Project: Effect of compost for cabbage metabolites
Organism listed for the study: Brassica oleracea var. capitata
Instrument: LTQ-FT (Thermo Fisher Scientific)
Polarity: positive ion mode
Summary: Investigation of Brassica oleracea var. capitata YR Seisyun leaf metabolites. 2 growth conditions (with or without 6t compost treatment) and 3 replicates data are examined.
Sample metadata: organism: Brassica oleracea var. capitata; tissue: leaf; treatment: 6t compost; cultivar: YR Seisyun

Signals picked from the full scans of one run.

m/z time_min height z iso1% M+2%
308.002 0.08 5.8e5 - - -
235.180 0.19 3.1e5 - - -
235.179 0.28 5.0e4 - - -
308.001 0.37 3.5e5 1 18 -
311.002 0.42 5.0e4 - - -
311.995 0.61 7.9e4 - - -
378.035 0.85 8.3e4 - - -
311.001 0.85 7.5e4 - - -
311.995 0.88 1.5e5 1 16 7
309.004 0.88 8.2e4 - - -
540.612 0.88 6.1e4 3 57 -
235.180 0.91 2.6e5 - - -
810.399 0.91 1.1e5 1 31 -
810.373 0.91 1.0e5 2 89 -
307.998 0.91 9.5e4 - - -
609.269 0.91 8.8e4 - - -
307.994 0.91 6.8e4 1 17 -
309.004 0.95 5.8e4 - - -
311.995 1.16 1.4e5 1 19 -
376.038 1.16 9.8e4 - - -
378.035 1.16 8.7e4 1 11 3
311.001 1.16 7.3e4 - - -
309.005 1.16 7.2e4 - - -
267.951 1.16 5.0e4 - - -
378.037 1.44 5.5e4 - - -
308.001 1.49 3.2e5 - - -
235.180 1.59 2.0e5 1 6 -
378.035 1.65 1.2e5 - - -
376.038 1.65 1.1e5 1 18 -
311.001 1.65 8.3e4 - - -
236.184 1.65 6.3e4 - - -
1361.766 1.65 5.9e4 1 26 -
267.951 1.65 5.4e4 - - -
810.374 1.67 1.3e5 2 86 -
810.399 1.67 1.2e5 2 84 -
307.994 1.67 6.0e4 - - -
810.416 1.78 1.0e6 2 88 -
308.001 1.78 8.7e5 1 14 79
311.995 1.78 2.1e5 1 21 -
376.038 1.78 1.4e5 - - -
540.612 1.78 9.4e4 3 78 -
265.954 1.78 8.9e4 - - -
818.414 1.78 8.5e4 2 87 -
267.951 1.78 8.1e4 - - -
609.238 1.78 7.1e4 1 16 -
304.641 1.78 6.9e4 2 18 -
625.276 1.78 6.2e4 - - -
1360.764 1.78 5.1e4 2 122 -
308.002 1.88 2.3e5 1 14 -
308.001 2.08 3.2e5 - - -
376.038 2.08 6.7e4 - - -
378.035 2.08 5.5e4 - - -
235.180 2.22 2.3e5 - - -
307.998 2.22 1.1e5 - - -
609.269 2.22 1.1e5 - - -
235.179 2.22 5.0e4 - - -
235.180 2.32 2.0e5 - - -
309.004 2.40 7.5e4 - - -
235.180 2.50 3.0e5 1 20 -
811.921 2.50 1.1e5 - - -
378.035 2.50 1.0e5 1 14 -
311.001 2.50 1.0e5 - - -
540.612 2.50 7.5e4 3 74 -
810.436 2.50 6.2e4 - - -
609.238 2.50 5.2e4 - - -
311.001 2.66 7.8e4 - - -
810.416 2.69 6.1e5 2 93 -
810.373 2.69 1.1e5 2 83 -
818.414 2.69 7.2e4 2 64 -
267.951 2.69 6.4e4 - - -
1361.264 2.69 5.0e4 - - -
308.000 2.73 7.1e5 1 11 1
265.954 2.73 7.1e4 - - -
540.612 2.73 5.6e4 - - -
376.038 2.76 1.1e5 1 14 82
811.401 2.78 6.7e4 - - -
236.184 2.84 5.1e4 - - -
378.035 3.02 6.1e4 - - -
609.281 3.10 1.7e6 1 27 5
810.416 3.10 8.3e5 2 83 -
308.000 3.10 6.9e5 1 13 80
235.180 3.10 3.0e5 1 21 -
1102.702 3.10 1.9e5 1 36 10
311.995 3.10 1.7e5 1 17 11
810.399 3.10 1.5e5 2 78 -
810.373 3.10 1.4e5 2 86 -
376.038 3.10 1.1e5 1 12 89
311.001 3.10 1.0e5 1 5 29
818.414 3.10 7.0e4 2 75 -
540.612 3.10 6.9e4 3 60 -
265.954 3.10 6.5e4 - - -
267.951 3.10 6.0e4 - - -
304.641 3.10 5.5e4 - - -
609.270 3.13 1.1e5 - - -
307.994 3.13 9.0e4 1 12 108
308.002 3.16 2.4e5 - - -
376.039 3.20 6.0e4 - - -
376.038 3.29 5.4e4 - - -
376.038 3.57 1.0e5 - - -
311.995 3.59 1.4e5 - - -
378.035 3.59 7.7e4 - - -
309.004 3.59 7.4e4 - - -
540.613 3.59 5.0e4 3 70 -
304.642 3.66 5.5e4 - - -
810.437 3.66 5.5e4 - - -
609.293 3.75 1.0e5 - - -
309.004 3.75 6.7e4 1 16 -
235.180 3.77 2.7e5 - - -
235.179 3.77 5.2e4 - - -
267.951 3.77 5.0e4 - - -
376.038 3.80 7.5e4 - - -
810.416 3.99 6.7e5 2 85 -
308.000 3.99 6.2e5 1 14 13
311.995 3.99 1.5e5 - - -
378.035 3.99 9.2e4 - - -
311.001 3.99 8.3e4 - - -
540.612 3.99 6.0e4 3 71 -
810.399 4.02 1.4e5 2 109 -
810.373 4.02 1.3e5 2 90 -
307.998 4.02 1.1e5 - - -
811.921 4.02 8.1e4 - - -
307.994 4.02 7.3e4 1 18 96
818.413 4.02 6.6e4 1 33 -
267.951 4.02 6.4e4 - - -
265.954 4.02 6.1e4 - - -
609.282 4.21 2.4e6 1 32 6
308.001 4.21 9.4e5 1 11 49
609.272 4.21 4.5e5 - - -
235.181 4.21 4.0e5 1 13 -
311.995 4.21 2.8e5 1 11 7
810.401 4.21 2.0e5 2 82 -
307.998 4.21 1.4e5 - - -
304.642 4.21 9.1e4 - - -
610.263 4.21 5.9e4 - - -
810.419 4.24 1.1e6 2 89 -
378.036 4.24 1.2e5 - - -
376.039 4.24 1.2e5 - - -
265.954 4.24 7.7e4 - - -
267.951 4.24 5.9e4 - - -
235.180 4.28 2.5e5 1 21 -
810.374 4.28 1.0e5 2 81 -
811.921 4.28 8.1e4 - - -
308.003 4.28 5.5e4 - - -
818.414 4.28 5.1e4 2 90 -
236.184 4.28 5.0e4 - - -
235.180 4.43 1.4e5 - - -
309.004 4.57 5.3e4 - - -
311.995 4.79 1.1e5 - - -
810.373 4.81 8.6e4 2 82 -
810.399 4.81 8.2e4 2 79 -
609.269 4.81 6.6e4 - - -
309.995 4.81 6.5e4 1 13 27
307.994 4.81 5.8e4 - - -
235.180 4.84 2.1e5 1 21 -
309.005 4.84 5.4e4 - - -
810.417 5.00 7.3e5 2 87 -
309.998 5.00 5.1e5 1 9 33
376.038 5.00 1.1e5 1 12 -
309.004 5.00 8.9e4 1 5 83
818.415 5.00 6.4e4 1 26 -
540.613 5.00 6.4e4 3 58 -
265.954 5.00 5.8e4 - - -
267.951 5.00 5.4e4 - - -
609.238 5.00 4.9e4 1 22 -
236.184 5.03 5.0e4 - - -
235.180 5.42 2.5e5 - - -
609.270 5.42 1.7e5 - - -
376.039 5.42 9.2e4 - - -
1101.671 5.42 5.7e4 - - -
609.281 5.50 1.9e6 1 27 6
810.416 5.50 8.6e5 2 84 -
308.001 5.50 7.6e5 1 15 86
1101.699 5.50 3.4e5 1 65 18
235.180 5.50 3.0e5 1 21 -
311.995 5.50 2.0e5 1 16 9
810.399 5.50 1.7e5 2 88 -
810.373 5.50 1.6e5 2 84 -
376.038 5.50 1.3e5 1 12 77
307.998 5.50 1.3e5 - - -
267.951 5.50 8.4e4 - - -
235.179 5.50 7.9e4 - - -
540.612 5.50 7.3e4 3 100 -
818.414 5.50 7.0e4 2 99 -
265.954 5.50 6.7e4 - - -
304.641 5.50 6.0e4 2 20 -
625.276 5.50 5.5e4 1 24 -
810.399 5.83 1.2e5 2 81 -
235.180 5.86 2.3e5 - - -
810.373 5.86 9.8e4 2 86 -
309.004 5.86 7.0e4 - - -
311.001 5.86 6.7e4 - - -
810.416 6.11 6.9e5 2 82 -
811.921 6.11 8.3e4 - - -
609.283 6.14 1.9e6 - - -
378.037 6.14 7.6e5 - - -
376.041 6.14 4.8e5 - - -
810.932 6.14 3.3e5 - - -
609.273 6.14 2.6e5 - - -
519.177 6.20 1.3e5 1 21 -
543.132 6.20 5.9e4 - - -
